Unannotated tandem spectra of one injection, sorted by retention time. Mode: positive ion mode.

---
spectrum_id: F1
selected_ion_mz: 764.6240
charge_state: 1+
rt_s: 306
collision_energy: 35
msms:
  86.0961: 78
  105.9338: 24
  119.1006: 25
  217.1543: 100
  256.7507: 37
  286.1010: 31
  420.7173: 37
  430.0939: 35
  475.4242: 92
  503.4228: 70
  599.6674: 34
  620.4994: 56
  691.5681: 45
  744.7965: 34

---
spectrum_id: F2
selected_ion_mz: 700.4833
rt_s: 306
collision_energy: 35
msms:
  89.0600: 100
  133.0865: 100
  140.8568: 24
  140.8986: 26
  276.2689: 43
  619.0704: 25
  683.5350: 30

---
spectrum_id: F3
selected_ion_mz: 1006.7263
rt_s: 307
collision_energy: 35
msms:
  184.1532: 51
  185.1619: 49
  289.8408: 57
  342.8238: 64
  509.0981: 75
  542.2933: 100
  613.8489: 73
  777.5003: 59
  783.6919: 63
  977.6415: 62

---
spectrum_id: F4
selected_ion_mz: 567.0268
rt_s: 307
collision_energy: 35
msms:
  87.0439: 100
  88.0281: 53
  89.0595: 68
  102.9422: 55
  147.8936: 64
  153.9447: 60
  319.2994: 62
  396.4638: 58
  510.7255: 57

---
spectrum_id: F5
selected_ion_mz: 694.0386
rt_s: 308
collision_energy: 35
msms:
  85.1048: 89
  337.3139: 77
  420.4558: 84
  560.4554: 100
  575.0016: 90

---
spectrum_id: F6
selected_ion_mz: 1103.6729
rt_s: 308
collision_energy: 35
msms:
  176.8376: 3
  223.2528: 3
  244.8382: 3
  247.7195: 3
  268.1138: 3
  454.1558: 3
  696.4694: 5
  760.9952: 3
  797.5118: 5
  843.5221: 5
  910.5930: 4
  956.6057: 10
  1085.6639: 5
  1103.6722: 100

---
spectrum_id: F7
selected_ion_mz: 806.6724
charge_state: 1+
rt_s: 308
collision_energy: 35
msms:
  90.9150: 34
  106.8473: 36
  133.0858: 56
  145.8205: 50
  181.1946: 54
  185.0200: 52
  249.9153: 58
  503.4201: 100

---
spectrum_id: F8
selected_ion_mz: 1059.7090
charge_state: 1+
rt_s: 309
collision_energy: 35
msms:
  120.0804: 18
  403.2328: 23
  431.2295: 18
  431.8219: 14
  436.3138: 14
  450.1713: 15
  455.1055: 15
  578.2953: 40
  596.3068: 100
  626.4453: 16
  695.9988: 17
  805.2079: 16

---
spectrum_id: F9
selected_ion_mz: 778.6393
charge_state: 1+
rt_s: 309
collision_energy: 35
msms:
  86.0961: 100
  87.0996: 22
  231.1699: 97
  232.1733: 67
  476.4290: 43
  477.4323: 34
  504.4239: 40
  505.4258: 41
  604.4964: 14
  621.5005: 16
  622.5045: 24
  636.5258: 20
  707.5941: 28
  735.5872: 75

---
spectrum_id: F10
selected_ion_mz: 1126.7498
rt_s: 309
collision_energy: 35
msms:
  120.0803: 30
  168.0497: 9
  189.9827: 8
  243.8286: 9
  314.3131: 10
  417.1375: 10
  448.7624: 11
  522.8282: 10
  572.7244: 12
  578.2965: 23
  596.3057: 100
  893.3621: 10
  913.8017: 10
  949.9385: 10

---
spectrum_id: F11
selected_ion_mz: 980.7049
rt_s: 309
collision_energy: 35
msms:
  112.0663: 45
  158.0425: 61
  180.8984: 62
  194.0549: 64
  226.7770: 72
  311.7211: 76
  320.3027: 68
  344.9235: 67
  498.8434: 74
  529.0168: 78
  542.2910: 100

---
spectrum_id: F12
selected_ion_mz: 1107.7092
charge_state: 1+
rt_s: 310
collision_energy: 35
msms:
  108.0492: 26
  120.0804: 62
  176.8595: 34
  244.7614: 41
  276.0123: 37
  281.2823: 46
  423.4017: 39
  519.9764: 43
  579.2977: 42
  582.8456: 41
  596.3067: 100
  597.3076: 93
  634.4827: 39
  784.2690: 43

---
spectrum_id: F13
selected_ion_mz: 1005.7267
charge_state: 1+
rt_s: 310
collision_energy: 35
msms:
  112.0752: 11
  133.9512: 14
  164.0012: 12
  175.8671: 12
  180.0558: 13
  186.9289: 11
  344.1917: 16
  390.1046: 15
  540.3143: 36
  558.3233: 100
  802.3130: 15
  938.2740: 15
  987.7184: 37
  1005.7279: 38

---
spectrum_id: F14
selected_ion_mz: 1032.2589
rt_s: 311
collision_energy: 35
msms:
  104.9979: 57
  206.0826: 77
  251.2798: 86
  266.9346: 85
  394.4039: 96
  549.0391: 98
  759.4108: 100

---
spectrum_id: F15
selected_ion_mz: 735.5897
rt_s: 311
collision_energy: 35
msms:
  86.0962: 88
  89.0594: 79
  157.9299: 72
  161.8043: 74
  164.1709: 95
  171.0445: 78
  172.1612: 82
  184.2132: 75
  289.6879: 85
  305.7724: 85
  565.8467: 100

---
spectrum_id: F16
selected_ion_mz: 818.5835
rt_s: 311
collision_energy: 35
msms:
  89.0592: 60
  98.9442: 53
  103.0386: 88
  117.8457: 59
  133.0855: 94
  236.0293: 100

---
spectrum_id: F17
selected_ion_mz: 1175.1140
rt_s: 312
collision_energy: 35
msms:
  108.9331: 51
  139.8526: 57
  163.1438: 65
  212.1915: 72
  297.7676: 80
  336.1643: 79
  372.4515: 94
  407.8682: 85
  701.1860: 84
  815.5029: 100
  848.3231: 81
  974.7153: 81

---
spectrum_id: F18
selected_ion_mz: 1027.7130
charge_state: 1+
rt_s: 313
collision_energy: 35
msms:
  130.9257: 9
  162.9238: 9
  254.7997: 11
  265.0629: 16
  515.8454: 16
  538.6987: 12
  609.0306: 14
  886.8005: 15
  940.6612: 29
  982.9132: 14
  984.6896: 100
  1000.7183: 23
  1010.7026: 36

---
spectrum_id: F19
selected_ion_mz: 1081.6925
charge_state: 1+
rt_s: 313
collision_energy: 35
msms:
  107.0402: 21
  120.0803: 85
  149.9985: 26
  207.1123: 59
  299.9665: 40
  318.1438: 41
  582.2899: 85
  583.2946: 100
  596.3058: 97
  597.3121: 62
  709.8397: 39
  762.4766: 41

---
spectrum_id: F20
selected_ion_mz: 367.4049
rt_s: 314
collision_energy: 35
msms:
  72.0849: 1
  90.0766: 1
  92.1152: 1
  115.9360: 1
  154.8286: 2
  169.9565: 2
  188.9287: 2
  209.1774: 1
  244.1835: 2
  341.9323: 2
  367.4049: 100

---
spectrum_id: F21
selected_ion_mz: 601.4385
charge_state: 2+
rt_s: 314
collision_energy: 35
msms:
  133.0855: 55
  173.4558: 78
  173.4654: 100
  177.1118: 20
  181.3553: 16
  191.4080: 17
  262.9221: 18
  282.9695: 17
  376.1483: 17
  383.9860: 17
  416.2538: 21
  416.3604: 17
  568.9010: 19
  831.4031: 18

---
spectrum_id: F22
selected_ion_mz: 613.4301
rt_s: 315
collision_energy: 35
msms:
  85.9238: 28
  89.0594: 100
  133.0856: 72
  177.1122: 36
  243.2963: 30
  298.2138: 30
  331.8687: 35
  353.9951: 29
  400.7717: 36

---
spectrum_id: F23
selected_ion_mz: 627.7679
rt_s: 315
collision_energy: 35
msms:
  89.0594: 100
  129.9410: 34
  133.0858: 81
  177.1117: 44
  239.2231: 28
  376.3232: 28
  467.7127: 32
  496.9582: 34
  499.8312: 36

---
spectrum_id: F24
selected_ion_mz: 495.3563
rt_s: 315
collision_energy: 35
msms:
  76.0456: 80
  133.0856: 94
  213.1403: 91
  228.1764: 86
  232.7826: 99
  424.7191: 91
  473.9803: 100

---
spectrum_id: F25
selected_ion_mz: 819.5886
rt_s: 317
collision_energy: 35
msms:
  89.0593: 67
  94.9446: 61
  99.0139: 52
  124.8451: 68
  133.0855: 80
  134.1660: 81
  234.2831: 96
  246.9741: 92
  609.1842: 100

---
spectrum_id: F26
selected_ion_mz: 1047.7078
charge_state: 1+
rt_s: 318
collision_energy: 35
msms:
  120.0805: 10
  159.0919: 7
  207.1126: 20
  215.8112: 7
  239.0918: 6
  300.1334: 7
  318.1434: 15
  403.2337: 14
  578.2956: 28
  596.3067: 100
  736.7435: 8
  746.4370: 7
  825.4028: 7
  930.3922: 7

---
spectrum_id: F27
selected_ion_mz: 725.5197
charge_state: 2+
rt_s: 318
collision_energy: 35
msms:
  133.0855: 81
  173.4610: 100
  175.0963: 9
  177.1118: 33
  199.1247: 8
  221.1378: 18
  341.3429: 11
  567.0688: 8
  630.3408: 8
  717.5059: 13
  872.5436: 8
  1116.1163: 8
  1213.8793: 11
  1234.5941: 10

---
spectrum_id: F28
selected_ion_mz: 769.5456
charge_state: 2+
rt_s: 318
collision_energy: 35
msms:
  131.0698: 12
  133.0855: 81
  173.4538: 18
  173.4631: 100
  175.0961: 16
  177.1117: 49
  221.1379: 23
  229.6510: 12
  341.3410: 11
  509.4890: 11
  761.5294: 13
  825.9124: 11
  1092.6748: 12
  1257.9058: 11

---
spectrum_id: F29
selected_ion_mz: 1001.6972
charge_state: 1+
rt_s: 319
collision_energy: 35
msms:
  164.0013: 1
  511.2831: 2
  540.6050: 1
  621.0316: 1
  723.5319: 1
  913.6404: 2
  914.7080: 1
  929.6756: 2
  939.6553: 2
  957.6712: 6
  973.6968: 2
  983.6871: 3
  1001.6958: 100

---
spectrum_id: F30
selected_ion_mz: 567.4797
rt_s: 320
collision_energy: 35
msms:
  85.1009: 74
  89.0592: 97
  131.8490: 67
  146.0014: 78
  331.3152: 76
  515.4935: 67
  567.4865: 100

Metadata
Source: Homo sapiens
Instrument: Obitrap ID-X Tribrid
Method: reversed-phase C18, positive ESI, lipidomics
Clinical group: deceased body donor
Time: 219 days post-mortem
Decomposition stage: Skeletonised
Material: tibial bone
Study: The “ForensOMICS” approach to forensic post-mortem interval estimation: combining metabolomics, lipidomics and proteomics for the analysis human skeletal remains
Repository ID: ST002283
